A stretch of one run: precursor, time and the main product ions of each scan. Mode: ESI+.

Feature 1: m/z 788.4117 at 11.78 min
168.100 (5)
184.076 (6)
365.283 (5)
449.330 (5)
459.218 (5)
460.222 (8)
461.234 (7)
462.246 (5)
497.400 (5)
506.284 (4)
532.247 (6)
533.249 (23)
534.264 (39)
535.266 (21)
536.268 (6)
547.272 (5)
560.246 (11)
561.247 (6)
577.238 (5)
578.249 (4)
620.298 (100)
621.302 (67)
621.434 (5)
622.305 (13)
727.509 (5)
785.773 (6)
786.376 (6)
788.401 (100)

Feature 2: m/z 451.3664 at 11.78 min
110.061 (19)
114.056 (13)
126.055 (98)
127.055 (21)
139.071 (9)
142.052 (13)
144.065 (100)
145.066 (25)
154.050 (12)
166.177 (9)
168.101 (44)
186.112 (93)
187.115 (24)
188.114 (12)
190.084 (11)
192.101 (21)
204.103 (23)
232.131 (13)
246.141 (11)
247.238 (12)
265.251 (24)
313.038 (9)
372.288 (18)
390.295 (10)
391.302 (14)
413.267 (13)
448.329 (22)
449.353 (9)

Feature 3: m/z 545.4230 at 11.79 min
98.061 (5)
122.096 (5)
123.099 (6)
168.102 (8)
177.130 (7)
190.084 (10)
199.162 (5)
208.071 (8)
293.137 (7)
293.216 (4)
329.206 (8)
382.247 (4)
390.240 (5)
419.276 (5)
446.323 (23)
447.330 (16)
448.327 (14)
482.242 (6)
542.412 (11)
543.378 (9)
545.417 (100)

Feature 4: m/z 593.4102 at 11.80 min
133.086 (3)
138.053 (4)
155.108 (3)
167.069 (7)
169.089 (3)
179.174 (3)
193.050 (6)
194.131 (4)
211.057 (3)
213.075 (8)
294.131 (3)
307.114 (3)
321.208 (3)
421.252 (5)
422.260 (4)
479.261 (7)
480.256 (3)
481.278 (8)
482.278 (3)
521.264 (3)
533.381 (6)
535.310 (3)
549.256 (3)
590.447 (31)
591.293 (4)
591.388 (68)
591.445 (15)
593.403 (100)

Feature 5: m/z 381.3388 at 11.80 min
95.085 (6)
114.061 (6)
116.064 (6)
119.085 (9)
131.086 (9)
135.077 (4)
136.111 (10)
143.087 (6)
149.131 (7)
151.077 (4)
156.067 (5)
158.109 (4)
173.133 (11)
190.165 (5)
208.168 (12)
209.108 (8)
226.139 (4)
228.124 (7)
244.144 (10)
297.201 (4)
308.291 (5)
328.262 (4)
347.271 (5)
378.375 (18)
379.177 (7)
379.373 (48)
381.334 (100)

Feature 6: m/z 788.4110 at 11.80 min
147.126 (8)
179.102 (11)
318.168 (8)
353.296 (8)
363.202 (8)
446.340 (11)
459.217 (12)
460.222 (9)
462.238 (9)
463.241 (11)
533.255 (23)
534.261 (27)
535.265 (25)
536.269 (11)
547.270 (9)
560.240 (10)
593.408 (9)
620.299 (100)
621.302 (39)
622.316 (22)
623.303 (8)
705.546 (10)
727.520 (18)
728.533 (11)
784.738 (11)
785.780 (8)
786.507 (12)
786.755 (14)

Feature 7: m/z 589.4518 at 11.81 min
109.107 (21)
111.121 (22)
139.073 (26)
149.058 (25)
167.071 (51)
185.085 (31)
186.083 (45)
193.050 (33)
195.068 (35)
211.063 (45)
213.073 (100)
249.139 (31)
269.137 (29)
292.278 (22)
305.136 (23)
318.181 (24)
367.139 (21)
369.149 (33)
399.272 (28)
428.314 (22)
441.318 (25)
471.302 (21)
479.261 (54)
480.260 (26)
481.273 (45)
503.248 (45)
533.401 (24)
587.420 (86)

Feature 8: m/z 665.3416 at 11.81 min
204.155 (5)
289.195 (7)
293.211 (6)
317.246 (6)
335.260 (6)
360.018 (5)
430.088 (7)
473.234 (17)
485.224 (12)
487.209 (7)
521.245 (6)
531.239 (26)
532.243 (7)
559.235 (17)
559.370 (12)
560.229 (9)
573.285 (33)
574.292 (10)
575.284 (15)
592.253 (11)
601.279 (10)
623.285 (10)
633.304 (24)
634.307 (17)
662.460 (7)
663.450 (15)
663.512 (6)
665.334 (100)

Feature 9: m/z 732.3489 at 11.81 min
126.057 (6)
165.130 (4)
179.123 (4)
313.045 (4)
342.159 (4)
479.242 (5)
489.262 (5)
491.069 (4)
491.207 (42)
492.209 (18)
492.257 (5)
493.213 (6)
493.274 (5)
503.247 (5)
504.246 (6)
517.255 (6)
518.265 (4)
536.232 (4)
564.236 (100)
564.639 (4)
565.242 (48)
566.242 (13)
715.472 (4)
728.700 (8)
729.516 (6)
730.465 (4)
730.633 (6)
732.347 (11)

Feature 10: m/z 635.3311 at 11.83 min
155.065 (2)
171.064 (2)
200.104 (2)
433.236 (2)
446.223 (2)
460.221 (5)
461.235 (6)
474.238 (2)
505.235 (2)
519.247 (2)
521.300 (1)
533.254 (34)
534.258 (12)
535.257 (3)
547.265 (3)
565.275 (2)
575.304 (19)
576.305 (10)
577.305 (3)
593.276 (33)
594.277 (11)
595.285 (3)
603.315 (2)
608.332 (1)
632.348 (2)
632.421 (2)
633.469 (52)
635.324 (100)

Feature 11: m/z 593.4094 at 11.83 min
121.101 (3)
126.055 (3)
149.059 (4)
167.070 (6)
177.055 (4)
185.084 (4)
193.053 (3)
195.065 (4)
211.058 (3)
213.075 (6)
294.134 (3)
307.116 (3)
309.130 (3)
350.214 (3)
367.135 (3)
369.154 (4)
421.247 (4)
479.259 (6)
480.260 (3)
481.281 (4)
533.386 (7)
534.384 (4)
589.453 (5)
590.378 (4)
590.447 (21)
591.385 (40)
591.451 (11)
593.402 (100)

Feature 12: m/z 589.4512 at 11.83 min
121.062 (5)
139.077 (3)
149.060 (3)
156.081 (3)
167.068 (5)
177.052 (5)
186.090 (3)
193.051 (3)
195.066 (7)
199.099 (3)
211.067 (5)
213.074 (11)
249.107 (4)
269.139 (5)
367.130 (3)
381.264 (3)
399.275 (9)
419.238 (3)
441.318 (3)
463.296 (7)
471.313 (4)
479.265 (6)
481.276 (2)
495.336 (3)
509.390 (3)
533.384 (5)
587.424 (6)
589.443 (100)

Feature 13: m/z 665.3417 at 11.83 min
205.086 (49)
207.144 (24)
248.127 (21)
251.091 (28)
284.145 (26)
289.196 (33)
295.722 (21)
308.160 (45)
312.335 (22)
325.164 (36)
388.245 (30)
459.215 (31)
473.232 (68)
485.228 (29)
503.252 (25)
531.237 (55)
559.224 (33)
570.496 (23)
573.286 (100)
574.285 (42)
591.271 (23)
633.308 (56)
634.315 (42)
661.542 (22)
662.439 (43)
662.488 (28)
663.458 (30)
663.577 (25)

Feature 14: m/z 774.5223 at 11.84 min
231.098 (5)
242.155 (5)
260.162 (7)
277.107 (11)
288.159 (7)
295.118 (24)
306.169 (6)
334.163 (22)
335.166 (7)
374.151 (5)
490.246 (6)
519.297 (7)
600.353 (5)
602.363 (12)
654.480 (5)
656.413 (5)
657.431 (5)
663.392 (7)
712.457 (6)
713.471 (6)
714.488 (17)
715.486 (10)
770.755 (18)
771.478 (5)
771.753 (15)
772.496 (32)
772.763 (16)
774.513 (100)

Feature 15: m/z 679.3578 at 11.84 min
239.091 (5)
461.230 (5)
473.235 (15)
474.235 (6)
485.235 (4)
515.244 (6)
516.248 (4)
531.242 (30)
532.242 (10)
533.253 (8)
551.266 (15)
552.270 (8)
559.235 (9)
560.241 (4)
565.316 (6)
573.286 (66)
574.289 (32)
575.296 (13)
576.307 (6)
593.312 (23)
594.318 (8)
601.281 (12)
602.284 (6)
619.289 (4)
661.338 (23)
662.340 (11)
677.497 (66)
679.350 (100)

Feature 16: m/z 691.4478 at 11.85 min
159.120 (2)
187.078 (3)
205.087 (12)
206.089 (3)
223.096 (6)
233.081 (9)
251.092 (35)
252.095 (7)
261.112 (3)
262.112 (2)
269.103 (4)
279.160 (3)
307.150 (3)
325.164 (5)
326.176 (3)
347.143 (3)
407.165 (4)
519.290 (4)
520.300 (3)
575.369 (2)
576.352 (2)
579.313 (3)
631.420 (7)
632.430 (4)
687.484 (5)
688.474 (7)
689.480 (10)
691.441 (100)

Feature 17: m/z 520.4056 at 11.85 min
121.108 (4)
149.099 (12)
155.946 (4)
161.094 (4)
163.113 (5)
173.093 (6)
177.093 (5)
181.123 (7)
190.121 (9)
191.107 (10)
232.135 (7)
250.146 (33)
251.146 (6)
271.151 (8)
278.141 (14)
279.142 (8)
296.149 (8)
408.275 (8)
421.233 (6)
446.204 (4)
460.226 (6)
488.877 (4)
505.425 (8)
517.369 (6)
518.302 (4)
518.383 (5)
518.432 (5)
520.400 (100)

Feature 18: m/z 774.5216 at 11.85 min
231.103 (5)
249.111 (5)
260.164 (6)
277.109 (18)
277.149 (4)
288.159 (6)
295.119 (13)
306.176 (8)
316.158 (5)
334.165 (11)
335.168 (4)
336.158 (4)
602.366 (8)
603.362 (5)
656.421 (4)
657.427 (6)
662.384 (6)
712.466 (4)
713.481 (4)
714.498 (14)
715.492 (7)
717.457 (4)
770.750 (12)
771.547 (5)
771.755 (14)
772.497 (26)
772.757 (12)
774.514 (100)

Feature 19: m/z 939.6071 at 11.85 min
203.188 (1)
219.173 (1)
220.180 (1)
328.900 (1)
354.168 (1)
415.179 (3)
416.176 (1)
459.246 (1)
471.236 (3)
472.242 (2)
476.664 (1)
527.293 (3)
528.306 (2)
529.317 (1)
565.240 (1)
569.284 (1)
583.356 (1)
639.415 (1)
661.402 (3)
662.404 (1)
749.415 (1)
750.420 (1)
751.442 (2)
878.618 (1)
935.643 (4)
936.643 (3)
937.203 (1)
939.596 (100)

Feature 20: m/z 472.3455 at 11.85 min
98.060 (13)
126.055 (4)
147.025 (2)
190.083 (4)
195.073 (2)
313.000 (2)
429.321 (2)
470.385 (2)
470.461 (2)
472.341 (100)

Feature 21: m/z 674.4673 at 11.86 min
294.137 (7)
335.220 (16)
336.224 (12)
391.279 (9)
392.287 (7)
407.220 (7)
421.258 (9)
459.226 (7)
473.236 (28)
477.322 (12)
515.243 (11)
531.238 (28)
533.258 (7)
550.257 (12)
551.268 (36)
554.380 (7)
559.231 (20)
573.286 (100)
575.298 (15)
593.312 (74)
601.281 (14)
619.284 (9)
661.338 (58)
670.616 (7)
671.456 (8)
672.445 (7)
672.531 (8)
674.459 (42)

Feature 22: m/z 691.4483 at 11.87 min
159.079 (2)
164.082 (2)
177.091 (2)
187.073 (2)
189.087 (2)
205.086 (12)
207.099 (3)
223.095 (5)
233.081 (8)
251.092 (31)
252.093 (4)
253.101 (3)
269.102 (6)
307.157 (2)
325.165 (4)
407.165 (6)
467.195 (3)
519.295 (11)
520.297 (3)
576.357 (2)
579.312 (4)
631.421 (7)
632.422 (4)
633.435 (2)
688.469 (9)
689.477 (7)
689.582 (2)
691.439 (100)

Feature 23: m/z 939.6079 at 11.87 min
204.101 (1)
219.175 (1)
415.171 (2)
416.177 (3)
439.186 (1)
471.240 (1)
472.242 (3)
527.303 (1)
528.304 (2)
563.228 (1)
582.232 (1)
583.244 (1)
583.380 (1)
584.369 (1)
637.289 (1)
639.414 (1)
640.427 (1)
661.409 (2)
694.371 (1)
732.410 (1)
751.439 (1)
806.477 (1)
807.514 (1)
935.633 (4)
936.650 (3)
937.586 (1)
938.022 (1)
939.597 (100)

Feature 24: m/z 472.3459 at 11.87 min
98.060 (20)
99.063 (3)
126.055 (4)
147.032 (4)
190.085 (5)
206.169 (2)
431.327 (2)
469.378 (2)
470.472 (3)
472.340 (100)

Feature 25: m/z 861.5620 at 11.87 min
149.060 (18)
163.113 (11)
205.122 (9)
365.193 (9)
415.176 (64)
416.180 (29)
471.240 (87)
472.242 (22)
527.300 (100)
528.306 (28)
563.227 (13)
581.240 (15)
583.355 (13)
619.291 (14)
620.291 (11)
637.301 (29)
638.300 (18)
675.352 (19)
676.356 (11)
693.363 (48)
694.365 (28)
695.372 (11)
731.415 (25)
732.414 (16)
749.426 (48)
750.429 (21)
800.530 (11)
858.533 (12)

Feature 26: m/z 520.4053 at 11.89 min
103.943 (5)
149.098 (6)
158.059 (5)
163.112 (8)
165.089 (9)
173.095 (9)
190.124 (15)
191.106 (11)
192.116 (9)
208.129 (8)
232.133 (4)
240.081 (5)
250.143 (38)
251.154 (9)
271.154 (6)
278.143 (14)
296.146 (10)
300.194 (5)
364.211 (4)
408.277 (10)
409.279 (6)
420.222 (5)
421.235 (9)
487.256 (6)
510.994 (5)
517.363 (4)
518.379 (12)
520.398 (100)

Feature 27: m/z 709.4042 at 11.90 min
474.410 (6)
477.265 (8)
495.276 (7)
503.243 (25)
504.253 (6)
521.256 (9)
537.323 (8)
538.261 (6)
538.327 (7)
539.264 (42)
540.267 (22)
541.264 (9)
563.302 (9)
564.315 (7)
565.244 (12)
566.245 (6)
580.308 (6)
581.311 (100)
582.315 (38)
583.316 (6)
607.295 (7)
625.299 (34)
626.307 (12)
663.399 (10)
706.479 (9)
706.718 (23)
707.380 (56)
707.721 (16)

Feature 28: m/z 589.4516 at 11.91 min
119.046 (24)
149.060 (26)
165.120 (21)
193.045 (23)
199.094 (36)
205.102 (22)
211.061 (48)
211.143 (23)
226.056 (27)
235.111 (25)
266.151 (48)
285.131 (25)
308.124 (31)
323.079 (22)
335.213 (26)
337.164 (33)
350.199 (47)
363.185 (20)
367.142 (21)
391.286 (55)
419.238 (25)
447.255 (31)
451.255 (21)
479.265 (42)
531.369 (30)
551.261 (100)
552.271 (40)
587.423 (40)

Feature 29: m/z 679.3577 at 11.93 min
465.230 (22)
480.249 (10)
503.245 (25)
504.243 (11)
515.242 (10)
521.255 (8)
522.264 (8)
531.237 (14)
533.252 (9)
551.267 (24)
559.236 (8)
563.299 (19)
564.303 (11)
565.243 (18)
566.249 (11)
573.285 (30)
574.287 (19)
576.302 (9)
593.314 (24)
594.317 (10)
607.288 (43)
608.295 (19)
621.307 (12)
622.317 (11)
649.302 (14)
661.332 (16)
677.492 (40)
679.349 (100)

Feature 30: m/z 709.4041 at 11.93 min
139.086 (6)
354.375 (9)
465.228 (4)
474.411 (7)
477.265 (8)
495.280 (4)
503.240 (12)
504.246 (6)
537.324 (5)
539.264 (33)
540.268 (6)
565.242 (7)
580.306 (9)
581.310 (48)
582.314 (25)
583.256 (5)
583.321 (4)
607.283 (4)
625.299 (26)
626.296 (8)
627.296 (5)
663.386 (4)
706.496 (5)
706.669 (5)
706.718 (15)
707.386 (7)
707.724 (7)
709.397 (100)

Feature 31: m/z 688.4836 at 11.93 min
159.080 (7)
161.098 (8)
177.090 (6)
187.074 (18)
189.089 (10)
205.086 (22)
215.070 (13)
223.098 (16)
233.080 (46)
234.082 (6)
251.091 (100)
252.094 (11)
269.102 (54)
270.106 (8)
308.149 (9)
325.165 (18)
459.271 (12)
516.328 (9)
519.290 (34)
520.298 (7)
571.396 (12)
572.396 (6)
579.315 (9)
628.455 (10)
631.415 (36)
632.432 (10)
686.463 (29)
688.476 (55)

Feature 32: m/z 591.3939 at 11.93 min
111.041 (6)
156.075 (6)
166.057 (6)
167.132 (4)
183.063 (7)
186.086 (6)
194.055 (5)
211.059 (8)
243.118 (4)
294.141 (4)
307.118 (4)
335.217 (6)
337.161 (4)
391.280 (8)
419.242 (5)
463.302 (5)
478.250 (5)
479.268 (7)
481.269 (4)
532.353 (4)
551.265 (8)
552.272 (5)
577.486 (4)
587.821 (4)
588.420 (16)
588.693 (4)
589.444 (100)
591.386 (62)

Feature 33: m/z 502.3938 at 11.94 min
84.002 (8)
193.049 (18)
195.150 (6)
223.094 (8)
224.089 (100)
225.094 (9)
226.067 (10)
241.106 (10)
333.151 (9)
333.201 (7)
458.436 (8)
499.367 (12)
500.367 (10)
502.387 (67)

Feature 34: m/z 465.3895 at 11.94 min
133.102 (2)
168.081 (5)
169.082 (3)
182.101 (2)
190.052 (2)
196.078 (3)
205.138 (2)
210.127 (2)
224.145 (7)
238.126 (2)
241.129 (3)
250.160 (4)
308.202 (13)
309.203 (8)
310.212 (2)
321.245 (4)
322.252 (7)
336.269 (6)
353.259 (7)
354.259 (3)
420.324 (9)
421.323 (5)
427.355 (5)
428.358 (4)
428.417 (2)
462.354 (2)
463.371 (3)
465.384 (100)

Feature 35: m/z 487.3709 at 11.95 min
148.122 (2)
169.053 (3)
177.160 (1)
185.127 (2)
211.053 (2)
211.171 (2)
212.168 (2)
219.176 (3)
231.176 (2)
243.099 (2)
385.226 (2)
468.345 (2)
484.190 (2)
484.340 (2)
485.351 (5)
487.366 (100)

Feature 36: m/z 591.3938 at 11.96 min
128.108 (12)
147.126 (5)
149.062 (5)
157.053 (5)
165.054 (6)
186.084 (6)
198.114 (5)
199.096 (7)
211.061 (7)
249.187 (5)
307.117 (8)
335.216 (10)
377.819 (5)
419.243 (8)
421.361 (5)
477.224 (7)
479.260 (5)
503.247 (8)
503.331 (5)
504.247 (5)
549.251 (6)
563.261 (5)
565.312 (5)
571.459 (6)
588.429 (22)
589.237 (5)
589.442 (100)
591.388 (53)

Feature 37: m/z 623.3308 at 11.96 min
146.117 (16)
161.105 (12)
162.123 (12)
271.102 (12)
337.306 (10)
421.245 (12)
476.229 (28)
477.223 (25)
494.257 (14)
503.240 (12)
521.256 (60)
522.260 (14)
535.265 (11)
549.246 (100)
550.251 (32)
553.282 (12)
563.301 (36)
564.297 (14)
579.289 (12)
579.323 (14)
581.274 (21)
582.282 (13)
591.294 (64)
592.302 (44)
593.302 (12)
595.320 (15)
621.371 (43)
621.439 (24)

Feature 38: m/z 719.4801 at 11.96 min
251.253 (48)
257.123 (30)
295.213 (44)
392.282 (26)
421.258 (56)
437.216 (40)
477.205 (52)
495.222 (38)
533.278 (26)
549.331 (36)
568.702 (38)
573.267 (32)
589.337 (28)
607.346 (81)
608.351 (33)
611.834 (38)
662.482 (32)
664.472 (27)
688.441 (34)
698.489 (30)
704.649 (34)
715.505 (42)
716.536 (48)
716.659 (26)
716.719 (32)
717.309 (64)
717.512 (54)
717.716 (100)

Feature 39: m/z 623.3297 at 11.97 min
146.118 (7)
161.105 (7)
407.221 (7)
420.228 (8)
449.230 (6)
476.221 (11)
477.229 (7)
493.261 (6)
521.252 (14)
522.256 (7)
537.283 (7)
549.247 (20)
550.254 (12)
553.279 (8)
554.284 (8)
563.298 (15)
564.306 (14)
565.278 (7)
581.277 (14)
591.298 (24)
592.297 (20)
593.296 (6)
596.331 (6)
620.327 (7)
620.431 (7)
621.372 (23)
621.450 (13)
623.321 (100)

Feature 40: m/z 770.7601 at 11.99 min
242.153 (7)
272.159 (7)
287.150 (7)
288.161 (22)
306.170 (7)
310.132 (8)
316.150 (11)
316.227 (7)
332.146 (10)
334.166 (19)
408.235 (10)
421.249 (21)
430.282 (12)
431.302 (7)
475.306 (7)
478.320 (8)
580.382 (10)
605.403 (7)
658.421 (8)
662.686 (10)
663.383 (7)
712.482 (16)
714.489 (20)
766.726 (10)
767.715 (21)
768.514 (9)
768.736 (95)
770.751 (100)

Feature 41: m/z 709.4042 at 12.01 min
225.077 (5)
233.079 (5)
279.088 (9)
458.388 (8)
466.234 (6)
495.271 (6)
503.243 (18)
537.324 (5)
538.337 (7)
539.264 (47)
540.271 (13)
563.307 (8)
564.300 (6)
580.303 (6)
581.315 (60)
582.318 (27)
583.319 (11)
594.317 (6)
607.280 (7)
625.301 (16)
626.299 (8)
665.399 (18)
705.715 (6)
706.548 (8)
706.602 (6)
706.724 (31)
707.727 (17)
709.395 (100)

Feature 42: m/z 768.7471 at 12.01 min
146.118 (9)
157.076 (5)
165.092 (5)
225.080 (8)
241.125 (7)
268.126 (7)
270.146 (5)
286.146 (6)
304.151 (6)
314.141 (7)
334.157 (8)
352.175 (14)
361.210 (7)
389.209 (7)
421.260 (7)
430.290 (7)
461.225 (6)
580.392 (6)
602.374 (6)
605.408 (9)
660.368 (6)
676.328 (8)
705.543 (9)
765.638 (12)
765.705 (6)
766.651 (7)
766.722 (45)
768.737 (100)

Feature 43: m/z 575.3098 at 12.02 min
291.199 (2)
460.227 (3)
460.269 (1)
461.224 (2)
461.275 (3)
474.241 (3)
475.224 (1)
476.216 (4)
476.256 (2)
477.223 (2)
489.233 (2)
504.254 (4)
505.255 (4)
506.258 (2)
515.245 (3)
516.250 (3)
518.236 (2)
532.247 (9)
533.255 (65)
534.257 (33)
535.262 (4)
575.303 (100)

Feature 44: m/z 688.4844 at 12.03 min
151.078 (4)
205.085 (13)
216.138 (3)
233.083 (11)
234.086 (6)
244.134 (7)
251.091 (39)
252.092 (3)
262.145 (7)
269.104 (7)
281.156 (3)
290.140 (6)
308.149 (16)
309.156 (4)
464.227 (4)
497.310 (5)
514.313 (3)
516.327 (14)
517.331 (6)
519.289 (6)
576.347 (8)
609.428 (3)
628.455 (17)
629.458 (4)
630.461 (4)
631.420 (6)
686.461 (17)
688.477 (100)

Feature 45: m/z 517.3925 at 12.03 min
107.049 (15)
151.110 (6)
177.086 (29)
195.102 (10)
207.161 (9)
225.164 (8)
239.090 (100)
240.083 (10)
256.129 (8)
307.232 (9)
334.162 (12)
421.345 (7)
470.395 (6)
499.395 (8)
514.356 (8)
514.436 (6)
515.366 (15)
515.406 (12)
515.552 (5)

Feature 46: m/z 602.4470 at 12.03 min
133.065 (13)
161.060 (37)
162.063 (4)
163.078 (4)
179.071 (40)
189.056 (23)
197.082 (12)
207.067 (42)
208.067 (8)
225.077 (100)
226.081 (7)
281.137 (8)
299.150 (14)
300.147 (5)
321.132 (12)
381.151 (6)
411.275 (23)
433.256 (38)
434.261 (8)
490.316 (7)
493.278 (24)
494.281 (5)
503.243 (12)
521.257 (8)
545.383 (48)
546.384 (12)
600.426 (13)
602.441 (42)

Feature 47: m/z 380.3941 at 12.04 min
63.086 (12)
128.062 (8)
149.136 (9)
167.088 (10)
197.152 (13)
211.147 (7)
214.132 (11)
224.158 (9)
253.161 (40)
254.161 (8)
267.169 (8)
268.182 (43)
269.192 (10)
337.255 (14)
378.181 (17)
378.371 (13)
380.389 (100)

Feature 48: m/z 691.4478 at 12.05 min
161.093 (6)
177.093 (6)
189.092 (7)
205.086 (31)
233.081 (28)
234.082 (9)
234.149 (5)
248.124 (4)
251.092 (53)
252.098 (9)
262.147 (4)
290.138 (5)
291.144 (4)
308.152 (8)
459.275 (4)
516.331 (6)
517.334 (6)
519.290 (8)
551.257 (6)
577.353 (4)
628.454 (6)
629.455 (12)
631.424 (7)
632.424 (4)
633.456 (4)
688.476 (64)
689.480 (38)
691.440 (100)

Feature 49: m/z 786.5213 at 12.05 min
128.106 (4)
151.114 (3)
328.153 (5)
346.169 (7)
347.165 (5)
364.177 (5)
365.200 (4)
446.242 (4)
510.164 (4)
517.252 (5)
518.252 (4)
535.264 (11)
536.269 (3)
614.376 (4)
666.291 (4)
705.533 (5)
726.492 (5)
727.518 (6)
728.510 (7)
782.274 (4)
782.743 (4)
783.274 (11)
783.753 (3)
784.408 (5)
784.548 (4)
784.687 (5)
784.760 (9)
786.516 (100)

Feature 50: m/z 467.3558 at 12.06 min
144.069 (7)
157.062 (11)
161.057 (10)
171.080 (17)
181.061 (8)
187.079 (21)
197.054 (8)
197.097 (7)
199.076 (11)
208.086 (13)
209.100 (9)
212.080 (8)
213.088 (14)
223.112 (25)
223.200 (8)
225.098 (7)
227.101 (11)
235.112 (8)
241.123 (100)
242.125 (22)
251.111 (8)
253.127 (10)
291.175 (8)
361.160 (8)
429.377 (8)
449.344 (45)
450.345 (21)
465.228 (10)

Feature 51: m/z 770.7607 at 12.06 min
207.139 (7)
317.228 (8)
344.219 (8)
415.223 (7)
421.260 (13)
430.301 (6)
433.237 (6)
477.312 (6)
486.354 (5)
503.249 (6)
504.242 (7)
518.265 (6)
521.248 (6)
598.376 (6)
605.397 (9)
607.292 (29)
608.288 (6)
629.279 (12)
675.295 (5)
690.501 (6)
712.479 (6)
714.488 (6)
766.733 (6)
767.580 (6)
767.727 (16)
768.610 (7)
768.736 (90)
770.753 (100)

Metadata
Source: Cyanobacteria
MS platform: maXis
Preparation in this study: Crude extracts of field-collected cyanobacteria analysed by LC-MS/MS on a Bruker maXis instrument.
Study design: A crude extract library of field-collected marine cyanobacteria from Panama and the Red Sea, profiled by LC-MS/MS for natural product discovery. Each run is a different field collection, with no designed comparison between groups.
Sample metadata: material: field-collected marine cyanobacteria crude extract; method: maXis LC-MS/MS
Title: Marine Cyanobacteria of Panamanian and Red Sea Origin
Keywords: cyanobacteria
